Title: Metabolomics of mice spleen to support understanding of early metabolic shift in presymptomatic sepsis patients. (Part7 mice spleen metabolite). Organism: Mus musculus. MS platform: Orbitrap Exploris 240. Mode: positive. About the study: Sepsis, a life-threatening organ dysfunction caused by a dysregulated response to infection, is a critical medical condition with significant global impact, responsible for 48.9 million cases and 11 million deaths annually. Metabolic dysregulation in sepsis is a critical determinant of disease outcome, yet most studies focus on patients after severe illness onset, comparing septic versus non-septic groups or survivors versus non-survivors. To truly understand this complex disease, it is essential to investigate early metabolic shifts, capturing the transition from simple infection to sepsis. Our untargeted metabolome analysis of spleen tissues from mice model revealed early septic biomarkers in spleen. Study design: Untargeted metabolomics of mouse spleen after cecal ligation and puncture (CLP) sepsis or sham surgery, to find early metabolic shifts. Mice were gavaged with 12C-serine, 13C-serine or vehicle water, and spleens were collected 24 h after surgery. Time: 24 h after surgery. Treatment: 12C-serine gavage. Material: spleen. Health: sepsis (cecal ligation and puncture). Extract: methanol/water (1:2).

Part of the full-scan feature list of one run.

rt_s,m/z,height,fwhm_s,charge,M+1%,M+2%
302,261.144,5.7e6,3,1,12,-
302,387.271,2.6e6,3,1,19,-
303,322.187,4.2e7,3,1,16,2
303,137.046,3.6e7,3,1,5,-
303,269.088,1.2e7,3,1,10,-
303,537.169,1.1e7,3,1,22,-
303,559.151,8.1e6,3,1,22,-
304,291.070,4.2e6,5,1,10,-
304,201.123,2.9e6,3,-,-,-
306,288.203,2.1e7,3,1,12,-
307,284.099,1.1e7,3,1,10,-
307,152.057,9.1e6,3,1,5,-
307,189.123,5.1e6,3,1,9,-
308,203.139,2.4e7,3,1,10,-
308,86.096,6.4e6,3,1,5,-
308,246.145,6.5e6,3,1,11,-
309,280.129,5.9e6,3,1,13,-
309,151.096,2.6e6,3,1,7,-
310,292.169,3.2e6,3,1,11,4
311,137.046,3.1e7,3,1,6,-
311,505.179,1.2e7,3,1,23,-
311,276.155,8.7e6,3,1,12,1
311,528.241,8.4e6,3,1,24,-
311,473.308,8.2e6,3,1,23,4
311,527.161,6.7e6,3,1,22,-
311,253.093,5.3e6,3,1,10,-
311,275.075,3.3e6,4,1,11,-
311,298.137,2.5e6,3,1,12,-
314,331.234,2.6e6,3,1,18,-
314,189.123,4.4e7,3,1,9,-
314,72.081,5.4e6,3,-,-,-
314,86.096,4.2e6,3,-,-,-
314,377.240,2.5e6,3,-,-,-
315,152.057,3.1e7,3,1,6,-
315,268.104,1.8e7,3,1,10,1
315,160.076,6.7e6,3,1,11,-
316,219.134,1.4e7,3,1,10,-
316,444.199,6.3e6,3,1,22,-
316,290.086,2.6e6,4,1,9,-
317,283.176,6.0e6,3,1,14,-
317,455.748,5.1e6,3,2,49,-
318,253.118,4.5e6,3,1,12,-
318,373.701,2.5e6,3,2,39,-
318,132.102,1.1e7,3,1,7,-
319,217.155,5.2e7,3,1,11,1
319,433.302,3.3e6,3,1,22,-
320,362.086,4.4e6,3,1,11,-
320,330.166,4.2e6,3,1,15,-
321,346.091,2.7e7,3,1,11,2
321,416.287,8.4e6,3,1,20,-
321,517.977,4.2e6,3,3,79,-
321,215.139,3.1e6,16,1,11,-
321,201.123,3.1e6,3,1,11,-
322,294.145,2.2e7,3,1,14,1
322,477.257,1.3e7,3,1,25,4
322,239.132,1.2e7,3,2,20,-
322,352.198,4.4e6,3,1,16,-
322,520.772,3.1e6,3,2,57,-
323,268.104,1.8e7,3,1,11,-
323,538.802,1.1e7,3,2,60,-
323,359.537,3.6e6,3,3,62,-
323,303.145,3.4e6,3,1,24,-
324,294.181,5.9e6,3,1,16,-
325,472.252,4.9e6,3,1,23,-
325,243.183,3.6e6,3,2,33,-
326,260.160,2.2e7,3,1,11,-
326,267.134,5.8e6,3,1,13,-
326,467.741,6.6e6,3,2,44,-
327,252.109,5.9e7,3,1,10,1
327,164.074,2.9e7,3,1,6,4
327,136.062,1.1e7,2,1,5,-
327,147.047,8.4e6,3,1,6,4
327,104.053,8.1e6,3,1,4,6
327,445.277,6.6e6,3,1,20,-
328,281.113,8.5e6,3,1,13,-
328,247.129,3.3e6,3,1,10,-
328,361.199,2.6e6,3,1,15,-
330,288.192,3.4e6,3,1,13,-
330,219.134,2.7e6,3,-,-,-
331,174.136,9.5e7,3,1,9,1
331,128.131,2.9e7,3,1,8,-
331,127.125,6.3e6,3,-,-,-
331,231.134,4.0e6,3,1,11,-
331,416.227,3.0e6,3,-,-,-
332,274.212,3.6e7,3,1,14,1
332,265.079,2.5e7,3,1,11,1
332,127.050,2.0e7,3,1,6,-
332,221.095,7.4e6,3,1,9,-
332,173.130,5.6e6,3,-,-,-
332,243.098,5.2e6,3,1,9,-
332,507.170,4.3e6,3,1,20,-
333,233.149,1.1e7,3,1,12,-
333,322.187,8.7e6,3,1,14,-
334,331.234,1.2e7,3,1,16,-
334,373.281,2.7e6,3,1,18,-
334,166.086,8.1e7,3,1,10,-
334,120.081,4.7e7,3,1,9,-
335,249.127,2.9e7,3,1,10,4
335,969.307,5.6e6,3,1,7,-
335,969.056,4.6e6,3,2,97,-
